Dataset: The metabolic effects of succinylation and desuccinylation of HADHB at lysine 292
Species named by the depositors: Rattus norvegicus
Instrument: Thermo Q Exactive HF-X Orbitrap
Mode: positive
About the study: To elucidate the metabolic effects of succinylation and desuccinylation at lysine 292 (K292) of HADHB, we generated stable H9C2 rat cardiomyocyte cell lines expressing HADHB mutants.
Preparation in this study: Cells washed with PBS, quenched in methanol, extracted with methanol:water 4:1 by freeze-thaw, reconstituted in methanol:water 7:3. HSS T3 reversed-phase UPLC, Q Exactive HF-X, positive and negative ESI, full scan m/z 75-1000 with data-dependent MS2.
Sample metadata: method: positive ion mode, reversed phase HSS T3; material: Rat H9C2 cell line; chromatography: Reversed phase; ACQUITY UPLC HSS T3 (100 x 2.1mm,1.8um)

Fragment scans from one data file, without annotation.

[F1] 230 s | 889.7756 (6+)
3684.2236, 42
1239.5938, 44
1141.5742, 54
1025.4653, 43
961.4381, 55
958.5006, 40
793.3643, 38
756.3533, 38
724.3362, 36
685.3438, 37
643.2610, 60
572.2269, 100
559.2844, 53
501.1850, 89
494.0827, 32
474.1791, 39
473.1831, 41
471.2333, 34
426.2031, 62
388.1025, 87
373.1898, 35
366.1402, 50

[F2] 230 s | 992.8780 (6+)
1500.8719, 50
1499.7490, 54
1413.6710, 57
1394.6370, 55
1223.5867, 55
1220.5598, 53
1112.5750, 48
1106.5048, 49
1048.5137, 49
994.4933, 77
881.4232, 48
874.4420, 58
823.3594, 66
796.3954, 51
756.3755, 86
747.3681, 55
745.3762, 54
712.3287, 50
543.2928, 75
535.2272, 57
444.2299, 100
426.2125, 91

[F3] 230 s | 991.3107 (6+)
1220.5166, 38
942.4648, 35
858.4658, 43
785.4131, 32
781.4161, 43
781.1537, 43
780.8957, 54
756.6352, 46
756.3973, 100
756.1309, 68
755.8880, 52
749.4038, 31
745.3761, 53
731.6276, 33
731.3813, 45
707.3527, 36
646.3012, 36
608.3062, 40
543.2956, 51
501.2864, 34
444.2289, 100
426.2121, 72

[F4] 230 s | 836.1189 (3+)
444.2278, 38
342.1513, 43
324.1460, 45
285.1319, 60
274.1253, 48
254.1502, 47
249.0990, 46
240.1353, 60
237.1367, 57
235.1179, 95
231.1248, 73
226.1556, 49
226.1191, 40
225.0978, 43
213.0878, 55
209.1417, 42
201.1246, 58
197.1282, 100
195.0882, 60
186.1248, 91
186.0867, 80
173.1282, 100

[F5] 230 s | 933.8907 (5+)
1163.5604, 39
924.4279, 38
882.4377, 38
858.4580, 63
797.3896, 48
781.3945, 44
756.6415, 54
756.3760, 73
756.1341, 63
745.3779, 64
731.3778, 40
646.2996, 39
608.8208, 43
608.3093, 57
543.3003, 58
444.2294, 100
426.2136, 72
396.1711, 40
373.1874, 78
358.1710, 61
342.1500, 71
324.1456, 70

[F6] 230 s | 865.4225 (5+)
1287.6587, 71
1194.5696, 63
1011.4740, 99
993.4841, 68
981.9874, 63
932.4750, 63
931.9861, 74
858.4536, 71
805.9135, 77
796.8782, 62
747.3681, 68
691.8418, 75
621.9982, 66
588.9700, 95
588.6325, 95
528.2772, 73
520.2493, 70
382.2116, 76
342.1540, 64
341.1845, 71
324.1456, 72
301.0218, 100

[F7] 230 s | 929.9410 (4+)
3359.1250, 37
1625.7601, 35
1220.5142, 42
1120.9885, 34
890.8528, 35
738.3698, 39
573.2864, 31
422.2076, 33
327.8355, 27
325.0874, 32
310.1911, 31
301.0330, 100
299.1746, 40
284.1241, 67
266.1230, 31
255.1101, 38

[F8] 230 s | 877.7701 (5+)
1637.7183, 50
1555.2373, 48
1323.6641, 51
1011.8195, 41
1007.5144, 42
865.4352, 40
604.3161, 44
556.3004, 42
497.2457, 39
444.2299, 50
426.2031, 45
358.1725, 38
302.1519, 72
301.0555, 65
301.0218, 100

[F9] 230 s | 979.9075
974.4661, 50
972.4772, 58
932.9643, 68
932.4750, 100
931.9861, 63
894.4603, 45
813.3822, 37
805.3979, 70
747.3681, 59
612.3207, 45
600.3330, 54
583.2729, 42
556.2863, 39
523.2559, 40
505.2445, 49
492.2369, 33
491.1952, 56

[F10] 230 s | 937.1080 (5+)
1471.7170, 46
1393.6312, 46
1390.6758, 51
1286.6177, 45
1220.5599, 46
1183.5656, 50
1064.4753, 44
1037.5210, 47
1024.5140, 45
968.4852, 52
858.4536, 47
756.3755, 46
707.3547, 49
608.3228, 51
543.2928, 57
444.2299, 100
426.2126, 56
373.1898, 55
372.1857, 49
358.1725, 60
342.1540, 72
324.1456, 78

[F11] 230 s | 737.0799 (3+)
439.2564, 12
374.1735, 23
326.1725, 24
324.2266, 31
303.1353, 12
302.1344, 72
245.1291, 24
228.1070, 11
227.1038, 100
217.1316, 18
211.1446, 66
209.0915, 14
205.0825, 13
201.1250, 11
199.1069, 81
197.1287, 17
195.1118, 12
187.0714, 49
183.1487, 70
181.0961, 14
169.1341, 17
152.1438, 12

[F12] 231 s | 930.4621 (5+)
3740.8013, 57
1455.7264, 75
1187.0703, 58
993.4506, 58
938.4335, 54
879.4321, 61
826.4369, 58
813.4072, 71
756.1300, 100
731.3556, 74
663.3345, 64
543.2928, 62
525.2532, 51
450.2405, 55
444.2299, 85
426.2126, 59
386.2053, 58
355.2003, 56
354.1749, 57
342.1540, 91
337.1878, 59
324.1393, 80

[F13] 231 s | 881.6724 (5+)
1220.5405, 37
858.4606, 60
813.4026, 46
796.3661, 39
756.4005, 64
756.1348, 57
755.8895, 49
747.3680, 39
745.3788, 67
608.8226, 36
608.3094, 72
556.2736, 37
543.2973, 58
520.2482, 38
471.2579, 38
444.2283, 100
426.2125, 71
373.1868, 70
372.1830, 40
358.1722, 71
342.1536, 67
324.1465, 66

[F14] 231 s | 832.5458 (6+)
4098.0513, 61
1069.5264, 63
858.4536, 54
784.4207, 65
685.3245, 58
667.3138, 62
648.3171, 51
639.3210, 52
444.2299, 59
413.4432, 43
377.1920, 56
373.1898, 70
355.0710, 100

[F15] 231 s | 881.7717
859.4711, 34
858.4644, 53
797.3832, 42
796.3969, 38
756.6409, 36
756.3810, 59
756.1354, 48
755.8881, 45
745.3798, 73
731.3831, 36
707.3544, 32
646.3002, 41
632.3347, 36
608.8234, 41
608.3096, 58
556.2694, 33
543.3012, 39
520.2479, 37
501.2990, 38
471.2551, 34
444.2288, 100
426.2133, 63

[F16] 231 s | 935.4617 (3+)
426.2113, 30
358.1753, 29
342.1525, 39
324.1459, 44
285.1312, 49
274.1264, 33
273.1169, 38
272.1226, 32
267.1083, 47
254.1505, 46
249.1005, 42
240.1351, 58
237.1373, 51
235.1183, 100
231.1250, 67
226.1190, 45
225.0992, 37
221.1028, 30
209.1425, 36
201.1223, 49
197.1283, 90
195.0884, 53

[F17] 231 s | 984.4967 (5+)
2969.3054, 25
1908.7880, 29
1541.1775, 31
1489.9463, 34
1438.5298, 30
1372.8119, 32
1321.8049, 27
1238.5637, 29
1224.5983, 29
1032.4810, 28
984.4988, 100
526.2367, 22
398.1937, 42
357.2139, 27
354.1749, 23
342.1540, 30
339.2042, 23
337.1213, 23

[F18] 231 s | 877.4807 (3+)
2507.1504, 30
444.2299, 41
301.0274, 79
273.1229, 33
254.1505, 32
240.1350, 62
235.1178, 63
231.1213, 44
227.1044, 66
226.1558, 63
226.1193, 78
213.0886, 46
201.1251, 48
199.1072, 40
197.1270, 100
195.1148, 54
195.0884, 41
186.1250, 61
186.0869, 36
185.1638, 38
185.0908, 44
181.0963, 36

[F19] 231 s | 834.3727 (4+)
745.3744, 37
608.3086, 34
444.2292, 64
426.2150, 42
373.1880, 39
358.1727, 44
342.1513, 47
324.1469, 50
285.1317, 45
284.1215, 37
283.1394, 38
274.1258, 47
273.1180, 39
267.1071, 37
260.1434, 36
257.1356, 33
254.1504, 52
249.0988, 47
240.1353, 62
237.1365, 56
235.1179, 100
231.1249, 74

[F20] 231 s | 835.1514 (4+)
858.4643, 35
745.3806, 35
444.2293, 59
426.2129, 47
373.1880, 39
358.1717, 56
342.1513, 51
324.1465, 49
285.1319, 49
274.1273, 37
273.1174, 37
272.1225, 37
267.1069, 36
266.1242, 37
257.1357, 33
255.1115, 33
254.1504, 54
249.0986, 45
240.1346, 69
237.1370, 55
235.1179, 100
231.1249, 74

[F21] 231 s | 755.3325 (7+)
1286.6176, 41
1220.5140, 36
1068.5132, 35
924.4270, 44
858.4535, 65
823.3847, 35
813.4070, 36
797.4097, 35
796.3954, 35
747.3461, 36
745.3761, 43
700.3587, 49
646.3192, 33
632.3333, 33
608.3067, 45
601.2973, 46
583.2880, 33
520.2493, 33
471.2552, 35
444.2290, 100
426.2209, 78
373.1858, 70

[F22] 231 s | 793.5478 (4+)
444.2293, 57
426.2132, 45
373.1881, 34
358.1715, 41
342.1538, 37
324.1460, 53
285.1311, 40
284.1212, 35
274.1265, 40
273.1164, 35
272.1225, 36
267.1078, 37
257.1361, 35
254.1504, 51
249.0991, 43
240.1347, 95
237.1366, 57
235.1179, 100
231.1249, 72
227.1035, 47
226.1197, 62
225.0983, 42

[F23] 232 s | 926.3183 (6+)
1664.3638, 90
1572.7662, 94
1397.2125, 74
1285.0338, 82
1282.6635, 81
1264.6100, 84
1239.5938, 81
1170.5605, 89
1165.2476, 77
1164.5647, 82
1135.5530, 66
1083.2113, 79
913.0081, 76
872.7789, 66
869.4393, 69
843.4254, 68
756.3756, 66
686.3464, 74
444.2199, 68
398.2022, 100

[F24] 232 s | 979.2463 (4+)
1398.8960, 39
1267.6569, 51
1266.6400, 37
1224.1383, 39
1203.6180, 37
981.4921, 42
932.4750, 41
842.4795, 37
600.3330, 44
356.1797, 39
342.1540, 72
341.1439, 65
326.1723, 58
324.1456, 73
301.0330, 78
297.1572, 42
285.1293, 48
284.1241, 100
273.1181, 69
272.1275, 39
270.1100, 42
269.1262, 47

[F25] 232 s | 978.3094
932.4750, 65
931.9556, 61
842.4532, 67
798.4018, 71
796.3714, 100
640.3113, 69
621.9815, 71
600.3330, 64
537.2668, 56
535.2272, 71
501.1850, 67
454.2359, 89
433.2218, 57

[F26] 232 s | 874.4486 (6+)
4049.2083, 70
3643.0415, 70
1566.7573, 84
1286.6177, 100
1220.5599, 68
1092.0288, 64
1033.0510, 72
895.3799, 61
856.4052, 76
812.3622, 58
784.3971, 63
726.3914, 63
695.3322, 52
584.2874, 75
478.2398, 59
461.6204, 53
446.9055, 51
425.2507, 52
386.0505, 53

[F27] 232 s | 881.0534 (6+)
1286.6425, 38
1220.5397, 40
942.4666, 47
924.4268, 40
859.4647, 37
858.4633, 63
797.3868, 42
756.3769, 61
756.1298, 53
755.8909, 55
747.3655, 44
745.3732, 66
731.3745, 49
646.3015, 43
608.8243, 48
608.3098, 63
543.2977, 65
520.2470, 48
501.3002, 40
444.2274, 100
426.2132, 72
373.1880, 69

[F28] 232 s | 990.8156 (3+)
444.2284, 54
426.2130, 41
373.1886, 35
342.1522, 44
324.1462, 47
285.1311, 40
284.1208, 32
274.1245, 52
273.1178, 30
260.1426, 40
257.1361, 32
254.1505, 46
249.0985, 40
240.1350, 48
237.1366, 50
235.1180, 100
231.1250, 57
226.1197, 30
225.0983, 33
221.1056, 31
218.1141, 40
209.1425, 38

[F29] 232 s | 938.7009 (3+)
444.2299, 39
342.1540, 35
324.1455, 34
301.0442, 36
285.1345, 33
274.1238, 37
267.1090, 34
257.1386, 30
254.1505, 44
249.0990, 39
240.1350, 45
237.1354, 46
235.1176, 98
231.1250, 60
226.1193, 37
225.0971, 31
218.1145, 39
209.1406, 40
207.1260, 30
201.1251, 44
197.1286, 100
195.0884, 54

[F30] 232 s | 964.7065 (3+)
355.1643, 17
337.1877, 23
323.1704, 21
311.1728, 22
301.0386, 18
297.1552, 33
284.1241, 20
258.1108, 27
254.1157, 21
244.0942, 19
241.0846, 20
240.1350, 100
235.1178, 21
231.0986, 18
227.1032, 60
226.1555, 42
226.1186, 65
216.1363, 18
213.0886, 20
209.0919, 24
201.0879, 32
199.1069, 45

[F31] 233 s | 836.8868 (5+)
1220.5138, 81
975.5117, 60
968.4850, 59
941.4649, 60
858.4534, 69
825.9268, 59
813.4069, 58
796.3712, 69
755.8843, 68
694.3293, 62
685.3436, 71
616.3088, 59
557.2875, 64
471.2552, 67
444.2198, 77
426.1979, 85
373.1897, 82
358.1709, 100
342.1539, 73
324.1466, 90
312.1591, 67
301.1507, 79

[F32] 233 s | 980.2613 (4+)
1703.3772, 46
1447.2375, 40
1357.7034, 39
1286.6177, 51
1205.5928, 65
1126.5693, 38
993.4505, 39
982.5162, 54
825.3922, 44
823.3848, 43
386.2053, 45
365.1869, 38
342.1540, 74
337.1877, 52
324.1456, 60
301.0274, 73
285.1293, 59
284.1241, 100
283.1396, 42
273.1181, 67
272.1275, 62
269.1262, 50

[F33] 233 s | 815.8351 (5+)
1421.6359, 22
1066.5662, 23
1051.8018, 21
1042.5258, 23
932.4750, 24
931.9861, 21
857.4824, 32
839.4688, 26
729.4272, 24
728.4343, 48
726.3914, 25
725.4047, 25
698.3337, 22
583.3334, 30
484.2805, 29
412.2186, 27
371.1934, 34
342.1540, 23
301.0330, 47
300.1547, 23
285.1293, 24
284.1233, 100

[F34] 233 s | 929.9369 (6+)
1263.3557, 83
1147.5601, 100
1139.1353, 73
1133.2561, 83
981.5251, 78
853.4266, 76
797.3615, 71
699.3650, 74
612.3207, 85
502.2587, 66
444.2299, 70

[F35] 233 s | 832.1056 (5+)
2273.6409, 31
1306.6152, 36
926.1494, 32
742.3706, 31
723.3745, 29
710.3532, 27
550.2928, 26
431.2346, 27
373.1898, 28
337.1878, 36
335.1828, 29
322.1563, 27
301.0386, 100
299.0635, 34

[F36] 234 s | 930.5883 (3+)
342.1540, 40
324.1456, 32
301.0554, 37
301.0162, 37
284.1241, 37
273.1181, 30
254.1505, 34
240.1351, 60
237.1355, 35
235.1178, 64
231.1250, 56
231.0986, 32
227.1007, 36
226.1558, 36
226.1193, 66
218.1145, 36
201.1220, 45
199.1072, 29
199.0710, 29
197.1284, 100
195.1118, 36
195.0884, 39

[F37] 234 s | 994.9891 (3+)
444.2299, 40
426.2125, 61
373.1898, 43
342.1540, 46
324.1455, 58
301.0442, 50
285.1345, 46
274.1233, 69
267.1090, 48
260.1438, 34
254.1505, 57
249.0990, 50
240.1340, 81
237.1354, 63
235.1169, 100
231.1246, 74
227.1044, 39
226.1193, 50
225.0971, 52
221.1050, 47
218.1145, 49
217.1083, 36

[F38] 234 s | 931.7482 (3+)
444.2299, 35
426.2125, 32
324.1453, 46
285.1344, 34
284.1241, 30
274.1254, 41
273.1180, 27
267.1090, 27
254.1505, 50
249.0991, 40
240.1336, 59
237.1363, 47
235.1174, 81
231.1250, 46
227.1044, 35
226.1205, 43
225.0989, 42
209.1440, 40
201.1244, 46
197.1281, 100
195.1118, 39
195.0884, 57

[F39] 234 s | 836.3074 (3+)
444.2288, 37
342.1526, 44
324.1461, 50
285.1319, 55
274.1262, 42
255.1098, 35
254.1502, 52
249.0991, 41
240.1348, 62
237.1371, 55
235.1180, 100
231.1248, 71
226.1197, 36
225.0982, 40
221.1063, 35
209.1419, 38
201.1246, 51
197.1282, 93
195.0882, 58
186.1248, 93
186.0869, 75
173.1283, 91

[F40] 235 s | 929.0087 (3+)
1290.6399, 29
324.1456, 34
301.0554, 32
301.0218, 48
267.1090, 36
266.1509, 34
254.1505, 37
240.1347, 100
235.1178, 74
231.1250, 39
227.1007, 62
226.1558, 58
226.1193, 67
225.1007, 28
213.0886, 33
212.1401, 32
208.1087, 32
201.1251, 51
200.1397, 29
199.1072, 42
197.1285, 77
195.1118, 58

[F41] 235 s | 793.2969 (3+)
342.1528, 35
324.1467, 41
285.1309, 39
254.1503, 37
240.1348, 78
237.1363, 41
235.1178, 75
231.1249, 56
227.1025, 46
226.1191, 52
225.0983, 37
201.1243, 42
197.1279, 79
195.0883, 49
186.1245, 94
186.0866, 56
173.1280, 100
171.1136, 44
169.1340, 71
169.0962, 69
169.0611, 53
166.0621, 44

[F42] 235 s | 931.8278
858.4607, 55
830.4554, 28
823.3846, 34
813.4069, 31
797.3854, 28
781.1525, 28
780.8948, 33
756.3725, 59
756.1306, 60
755.8900, 60
748.8836, 32
747.3679, 32
745.3795, 57
731.3766, 40
706.8499, 38
646.3015, 32
632.3332, 29
608.3094, 50
543.3042, 44
520.2492, 37
444.2281, 100
426.2128, 60

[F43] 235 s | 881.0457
858.4613, 61
813.4061, 43
797.3802, 34
796.3645, 42
756.3801, 74
756.1361, 50
755.8887, 43
747.3671, 34
746.3837, 34
745.3766, 66
731.3767, 42
707.3555, 38
646.3007, 42
608.8225, 42
608.3093, 70
556.2710, 32
543.2994, 51
520.2488, 45
501.2996, 34
471.2552, 40
444.2281, 100
426.2129, 72

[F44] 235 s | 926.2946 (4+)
1435.2554, 43
1369.2695, 51
1357.5959, 47
984.4697, 42
801.4133, 39
725.3417, 43
715.3589, 44
698.3535, 37
520.2621, 45
382.2116, 62
345.1769, 38
337.1878, 43
324.1456, 46
311.1728, 38
301.0274, 100
297.1572, 79
285.1345, 49
284.1241, 50
281.1251, 48
267.1091, 56
258.1108, 43
254.1505, 60

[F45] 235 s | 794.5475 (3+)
444.2294, 35
324.1473, 35
285.1330, 47
255.1100, 32
254.1504, 33
249.0993, 36
240.1350, 66
237.1353, 43
235.1181, 77
231.1249, 61
226.1201, 39
201.1219, 52
197.1279, 73
195.0883, 41
186.1247, 91
186.0865, 59
173.1282, 100
171.1138, 42
169.1341, 69
169.0961, 35
169.0610, 47
166.0621, 52

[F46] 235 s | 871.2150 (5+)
2257.6648, 85
1240.5782, 100
1134.5677, 97
1098.4882, 97
884.4651, 88
726.3494, 73
419.1971, 73
301.0218, 97

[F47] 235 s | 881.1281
858.4616, 63
797.3867, 41
796.9016, 37
796.3937, 38
756.3758, 60
756.1313, 54
755.8864, 43
747.3739, 40
745.3753, 59
731.6313, 35
731.3668, 40
707.3592, 41
706.3457, 36
646.2998, 49
608.8228, 55
608.3228, 68
543.2994, 59
520.2440, 42
501.2968, 38
471.2576, 44
444.2276, 100
426.2121, 68

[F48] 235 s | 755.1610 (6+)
941.4650, 49
882.4354, 48
859.4534, 48
823.3847, 42
813.4070, 44
796.3713, 41
747.3680, 43
700.3587, 56
646.3015, 48
608.8224, 40
601.2973, 37
543.2928, 45
520.2493, 42
501.2934, 37
471.2552, 40
444.2284, 100
426.2125, 56
373.1870, 75
358.1724, 67
354.1749, 36
342.1540, 63
324.1456, 58

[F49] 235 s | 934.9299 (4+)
823.3759, 51
813.3981, 46
745.3710, 49
444.2274, 60
426.2126, 54
373.1878, 60
358.1721, 56
342.1512, 85
324.1457, 100
301.1507, 47
285.1296, 75
284.1197, 57
274.1255, 87
273.1204, 73
272.1611, 48
272.1274, 53
269.1261, 50
267.1089, 67
266.1238, 49
261.0907, 58
260.1422, 50
257.1357, 63

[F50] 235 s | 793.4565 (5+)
1220.5399, 51
858.4645, 53
745.3770, 65
700.3684, 55
608.8086, 53
608.3138, 77
543.3013, 64
528.2778, 56
520.2490, 48
444.2304, 98
426.2097, 70
373.1891, 74
358.1734, 100
342.1527, 76
337.1905, 48
324.1454, 69
285.1323, 76
284.1204, 59
283.1394, 52
274.1257, 75
273.1175, 77
272.1225, 54

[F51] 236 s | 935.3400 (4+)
1286.6173, 43
1220.5138, 47
858.4534, 43
813.4069, 44
444.2307, 64
426.2129, 63
373.1907, 68
358.1743, 54
342.1539, 94
324.1472, 98
301.1507, 55
285.1287, 78
284.1241, 66
283.1395, 60
274.1258, 100
273.1176, 82
272.1226, 60
267.1058, 58
266.1229, 66
261.0922, 50
260.1414, 58
257.1366, 53

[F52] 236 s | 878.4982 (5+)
4279.9028, 28
1866.6178, 26
1815.9041, 26
1208.6093, 31
1166.9574, 29
1106.5443, 33
993.4506, 26
950.4601, 33
854.4178, 28
845.0844, 26
813.4072, 29
743.6969, 25
740.3770, 33
722.3730, 28
684.3625, 25
601.2974, 29
426.2126, 28
386.2053, 36
382.2116, 25
373.1898, 33
342.1540, 30
301.0330, 100

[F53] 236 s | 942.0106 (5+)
1552.7383, 47
1487.6646, 58
1259.6041, 60
1238.5637, 52
1222.5765, 53
1164.5220, 48
1110.5461, 52
1083.0581, 49
925.4538, 48
924.4271, 50
864.4247, 56
823.3848, 52
813.4071, 46
679.2977, 49
528.2772, 47
520.2493, 51
444.2299, 67
384.1521, 47
343.1617, 49
342.1540, 100
337.1479, 52
324.1456, 79

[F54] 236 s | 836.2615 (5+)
1286.6375, 49
1220.5013, 43
924.4333, 42
858.4619, 58
813.4123, 41
797.3858, 42
756.3817, 51
747.3645, 45
745.3991, 50
673.3282, 44
608.8228, 43
608.3116, 47
543.2974, 56
520.2470, 49
471.2550, 45
444.2279, 100
426.2119, 72
373.1877, 68
358.1704, 86
342.1507, 76
324.1469, 76
301.1491, 46

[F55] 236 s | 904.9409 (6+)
4176.3198, 77
3646.1123, 80
1457.8754, 93
1220.5599, 71
1171.6791, 100
993.5178, 81
700.3190, 83
502.9119, 66

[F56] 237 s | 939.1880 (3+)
444.2299, 42
342.1540, 37
324.1455, 40
285.1302, 55
283.1395, 33
274.1287, 37
267.1090, 41
254.1504, 59
249.0990, 39
240.1346, 57
237.1367, 55
235.1180, 95
231.1250, 63
227.1044, 34
226.1196, 49
225.1007, 39
221.1050, 33
218.1145, 42
209.1406, 34
201.1210, 55
197.1280, 100
195.0884, 50

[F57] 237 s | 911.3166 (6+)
4525.9824, 92
4169.6641, 91
1927.3644, 92
1339.6791, 100
985.4984, 95
897.9453, 77
881.4795, 87
852.4105, 90
846.4310, 75
811.4433, 93
808.4245, 87
756.3979, 88
720.9163, 85
707.3345, 79
556.3004, 77
510.2434, 87
426.2126, 72

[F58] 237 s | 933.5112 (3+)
444.2282, 50
426.2129, 38
342.1514, 46
324.1461, 46
285.1316, 51
274.1250, 52
267.1076, 42
260.1429, 34
257.1366, 36
254.1503, 47
249.0989, 48
240.1350, 54
237.1369, 51
235.1177, 96
231.1248, 69
226.1194, 36
225.0977, 40
218.1143, 35
209.1420, 43
201.1244, 40
197.1281, 100
195.0883, 58

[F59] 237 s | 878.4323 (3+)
444.2299, 34
373.1898, 41
301.0386, 76
249.0990, 35
240.1350, 71
235.1178, 81
231.1250, 70
227.1044, 43
226.1558, 43
226.1193, 66
213.0886, 58
209.0919, 36
207.1228, 43
201.1220, 54
199.1072, 35
197.1288, 100
195.1118, 48
187.0718, 34
186.1250, 47
186.0869, 53
185.0908, 39
183.1491, 39

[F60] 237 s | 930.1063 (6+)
4593.4077, 66
1392.3475, 70
1388.1740, 71
1271.5906, 70
1130.5580, 100
950.4601, 67
926.4823, 95
726.3914, 68
723.3745, 70
619.1603, 59
387.2012, 50

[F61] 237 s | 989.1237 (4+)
1694.3571, 43
1613.7933, 42
1509.2714, 37
993.4506, 44
911.7951, 34
858.4536, 47
819.4172, 35
747.6533, 31
444.2299, 41
434.1720, 37
426.2126, 31
395.1996, 32
343.1618, 33
342.1540, 59
337.1878, 40
325.1503, 33
324.1456, 40
301.0330, 100
295.1385, 33
285.1345, 67
284.1293, 35
273.1181, 45

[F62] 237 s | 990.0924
942.4611, 32
858.4596, 42
840.4451, 30
781.4081, 37
781.1565, 42
780.9001, 42
780.6650, 40
756.3755, 72
756.1357, 81
755.8937, 54
745.3765, 45
731.6288, 36
731.3794, 48
707.3571, 43
707.1152, 32
646.2985, 31
632.3329, 29
608.3127, 30
543.2997, 37
501.2991, 34
444.2287, 100
426.2135, 67

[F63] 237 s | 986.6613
954.9427, 75
953.2975, 72
854.4178, 95
732.3758, 100
465.2081, 71
